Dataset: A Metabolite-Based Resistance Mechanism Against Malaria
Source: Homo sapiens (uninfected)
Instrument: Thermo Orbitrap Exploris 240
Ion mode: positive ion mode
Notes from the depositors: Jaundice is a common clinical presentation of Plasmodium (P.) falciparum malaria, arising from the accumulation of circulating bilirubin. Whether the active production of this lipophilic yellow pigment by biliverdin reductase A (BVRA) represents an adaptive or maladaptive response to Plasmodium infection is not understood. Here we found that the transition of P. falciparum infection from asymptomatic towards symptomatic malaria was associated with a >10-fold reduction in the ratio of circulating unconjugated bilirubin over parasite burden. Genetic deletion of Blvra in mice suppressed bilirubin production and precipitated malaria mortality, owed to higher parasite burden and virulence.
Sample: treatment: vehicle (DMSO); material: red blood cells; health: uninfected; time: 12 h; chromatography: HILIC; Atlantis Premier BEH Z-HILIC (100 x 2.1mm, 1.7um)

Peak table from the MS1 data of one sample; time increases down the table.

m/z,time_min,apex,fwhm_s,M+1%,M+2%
799.370,13.76,9.3e4,7,-,-
218.186,13.76,8.9e4,6,-,-
797.158,13.76,7.6e4,10,-,-
275.038,13.76,7.2e4,11,-,-
235.022,13.76,6.8e4,8,-,-
177.061,13.76,6.5e4,9,-,-
147.162,13.76,5.9e4,6,-,-
236.020,13.76,5.8e4,8,-,-
843.499,13.76,5.7e4,9,144,-
442.062,13.76,5.4e4,6,-,-
72.081,13.78,2.7e5,376,-,-
797.053,13.78,1.4e5,5,-,-
843.611,13.78,1.4e5,6,-,-
799.527,13.78,9.8e4,5,-,-
799.264,13.78,9.7e4,10,-,-
797.264,13.78,8.2e4,6,-,-
759.302,13.78,7.1e4,6,-,-
890.469,13.78,5.6e4,5,-,-
843.445,13.78,5.4e4,9,106,-
723.193,13.78,4.9e4,10,-,-
103.123,13.81,6.8e4,46,-,-
347.167,13.90,1.1e5,6,-,-
374.301,13.90,9.8e4,134,-,-
893.294,13.90,4.9e4,13,-,-
505.153,13.93,6.3e4,8,-,-
797.422,13.93,5.6e4,6,-,-
335.192,13.95,1.6e5,6,16,-
757.402,13.95,5.0e4,9,-,-
723.240,13.99,5.0e4,9,-,-
608.088,14.10,1.7e5,8,20,-
630.070,14.10,4.8e4,7,-,-
291.129,14.16,5.7e4,7,-,-
841.778,14.16,5.2e4,7,56,-
319.161,14.18,2.6e5,7,13,-
843.833,14.18,1.0e5,9,-,-
841.612,14.18,8.0e4,5,-,-
194.117,14.20,3.9e5,12,-,-
462.194,14.20,5.1e4,7,-,-
799.106,14.21,8.0e4,14,-,-
798.473,14.23,5.0e4,17,-,-
797.317,14.26,7.4e4,10,-,-
759.302,14.26,7.1e4,13,-,-
759.452,14.27,9.8e4,5,-,-
857.869,14.27,4.9e4,8,-,-
796.842,14.32,7.3e4,8,-,-
892.999,14.32,5.3e4,16,-,-
799.633,14.34,7.3e4,7,-,-
723.335,14.34,5.5e4,7,-,-
799.529,14.38,7.1e4,6,-,-
665.100,14.38,5.3e4,9,-,-
798.527,14.38,4.7e4,10,-,-
261.037,14.40,8.2e4,19,-,-
462.194,14.40,5.5e4,8,-,-
882.463,14.40,5.2e4,7,-,-
194.117,14.43,3.7e5,14,-,-
723.431,14.43,7.5e4,7,-,-
234.145,14.43,6.0e4,6,-,-
723.383,14.43,5.7e4,12,-,-
896.822,14.45,6.3e4,7,-,-
843.388,14.49,8.3e4,7,-,-
799.053,14.49,5.8e4,17,-,-
194.117,14.52,3.5e5,4,-,-
844.329,14.55,6.1e4,6,-,-
842.834,14.55,5.5e4,13,-,-
892.528,14.57,5.4e4,16,-,-
896.701,14.58,4.9e4,8,-,-
797.527,14.60,9.2e4,6,-,-
843.276,14.60,8.4e4,13,-,-
896.290,14.60,4.8e4,7,-,-
757.302,14.62,1.1e5,6,-,-
847.054,14.62,5.6e4,9,-,-
798.368,14.62,5.0e4,11,-,-
799.686,14.62,4.8e4,11,-,-
796.314,14.62,4.8e4,12,-,-
843.055,14.63,8.1e4,7,57,-
723.287,14.63,6.7e4,10,-,-
849.387,14.63,4.9e4,7,-,-
894.410,14.63,4.6e4,15,-,-
721.144,14.65,6.7e4,8,-,-
714.725,14.65,5.3e4,18,-,-
841.000,14.66,8.5e4,12,-,-
842.777,14.66,5.6e4,7,-,-
846.775,14.68,5.8e4,7,-,-
723.384,14.68,5.5e4,7,-,-
759.652,14.69,9.1e4,7,-,-
844.609,14.69,6.5e4,17,-,-
842.944,14.69,6.2e4,8,-,-
797.475,14.69,5.5e4,16,-,-
896.760,14.69,5.0e4,31,-,-
757.151,14.71,1.3e5,6,-,-
799.634,14.71,9.9e4,5,-,-
889.998,14.71,6.9e4,7,-,-
802.368,14.71,6.1e4,13,-,-
798.580,14.71,6.1e4,6,-,-
892.057,14.71,6.0e4,15,-,-
194.117,14.73,3.6e5,9,-,-
759.100,14.73,7.9e4,7,-,-
846.663,14.73,7.1e4,13,-,-
891.764,14.73,5.4e4,19,-,-
839.609,14.73,5.2e4,7,79,-
756.450,14.73,4.9e4,10,-,-
143.997,14.74,5.7e4,116,-,-
844.442,14.74,5.6e4,15,-,-
894.054,14.74,5.0e4,6,-,-
800.316,14.76,7.8e4,7,-,-
721.384,14.76,6.6e4,7,-,-
431.102,14.77,4.1e5,7,9,-
427.095,14.77,3.3e5,7,13,10
449.077,14.77,5.4e4,6,-,-
839.442,14.79,6.7e4,5,-,-
844.385,14.79,6.4e4,7,-,-
453.084,14.79,6.1e4,7,-,-
796.157,14.79,4.9e4,16,-,-
800.155,14.80,6.5e4,7,-,-
723.384,14.80,5.3e4,7,-,-
723.144,14.80,5.3e4,7,-,-
844.552,14.80,5.2e4,12,-,-
842.833,14.82,5.8e4,6,-,-
714.809,14.82,5.2e4,24,-,-
845.941,14.82,4.7e4,9,-,-
757.502,14.83,8.8e4,7,-,-
890.411,14.83,8.4e4,21,-,-
842.222,14.83,5.9e4,8,115,-
889.881,14.83,4.6e4,11,-,-
840.443,14.85,7.2e4,11,-,-
798.894,14.85,5.1e4,18,-,-
840.331,14.85,4.7e4,7,-,-
723.335,14.87,9.5e4,7,-,-
799.997,14.87,6.6e4,5,-,-
896.702,14.87,5.3e4,12,-,-
841.832,14.87,5.2e4,10,-,-
802.313,14.87,5.2e4,12,-,-
758.601,14.88,6.0e4,7,-,-
424.101,14.88,5.8e4,9,-,-
759.702,14.88,5.0e4,10,-,-
797.475,14.90,7.9e4,8,-,-
846.830,14.90,6.0e4,13,-,-
796.262,14.90,5.6e4,7,-,-
840.612,14.91,5.4e4,7,-,-
375.321,14.93,1.5e5,114,-,-
284.206,14.93,1.1e5,343,-,-
759.601,14.93,1.1e5,7,-,-
759.151,14.93,7.6e4,16,-,-
891.821,14.93,5.1e4,7,78,-
841.055,14.94,1.5e5,7,-,-
797.999,14.94,6.8e4,17,-,-
889.644,14.94,6.7e4,11,-,-
892.469,14.94,5.8e4,16,-,-
842.944,14.94,4.8e4,12,-,-
194.117,14.96,3.5e5,7,-,-
844.218,14.96,5.4e4,7,-,-
892.527,14.96,4.7e4,16,-,-
212.043,14.97,1.1e5,45,-,-
842.277,14.97,8.6e4,5,-,-
758.550,14.97,6.6e4,7,-,-
721.287,14.97,6.2e4,8,-,-
800.420,14.97,6.2e4,23,-,-
850.503,14.97,5.9e4,9,-,-
891.586,14.97,5.3e4,9,-,-
847.108,14.97,4.9e4,7,-,-
891.880,14.99,7.6e4,25,-,-
849.056,14.99,6.3e4,7,-,-
799.738,14.99,6.0e4,7,-,-
838.218,14.99,4.8e4,18,-,-
800.155,15.00,7.0e4,11,-,-
857.970,15.00,5.8e4,4,-,-
896.643,15.00,5.6e4,25,-,-
844.663,15.02,8.4e4,9,-,-
891.999,15.02,7.0e4,17,-,-
800.208,15.02,6.6e4,17,-,-
721.192,15.02,5.8e4,12,-,-
842.499,15.02,5.7e4,12,-,-
798.158,15.02,5.5e4,11,-,-
194.117,15.04,3.3e5,5,-,-
723.335,15.04,1.0e5,6,-,-
892.234,15.04,7.7e4,6,-,-
842.722,15.04,7.5e4,14,-,-
889.821,15.04,5.8e4,24,-,-
240.180,15.05,1.3e5,342,-,-
799.894,15.05,7.8e4,26,-,-
757.551,15.05,7.5e4,23,-,-
894.348,15.05,6.4e4,9,-,-
798.105,15.05,5.7e4,7,-,-
891.705,15.05,4.8e4,25,-,-
798.052,15.07,7.4e4,26,-,-
849.109,15.07,5.1e4,8,-,-
801.260,15.07,5.1e4,20,-,-
796.315,15.08,9.8e4,9,-,-
799.999,15.08,8.3e4,10,-,-
844.330,15.08,7.0e4,30,-,-
714.642,15.08,6.5e4,36,-,-
846.886,15.08,6.2e4,20,-,-
797.842,15.10,8.4e4,11,52,-
350.015,15.10,4.7e4,13,-,-
844.775,15.11,8.8e4,23,-,-
758.801,15.11,6.7e4,12,-,-
223.988,15.11,5.0e4,138,-,-
893.705,15.11,4.8e4,15,-,-
843.500,15.13,2.3e5,5,-,-
795.576,15.13,5.7e4,8,72,-
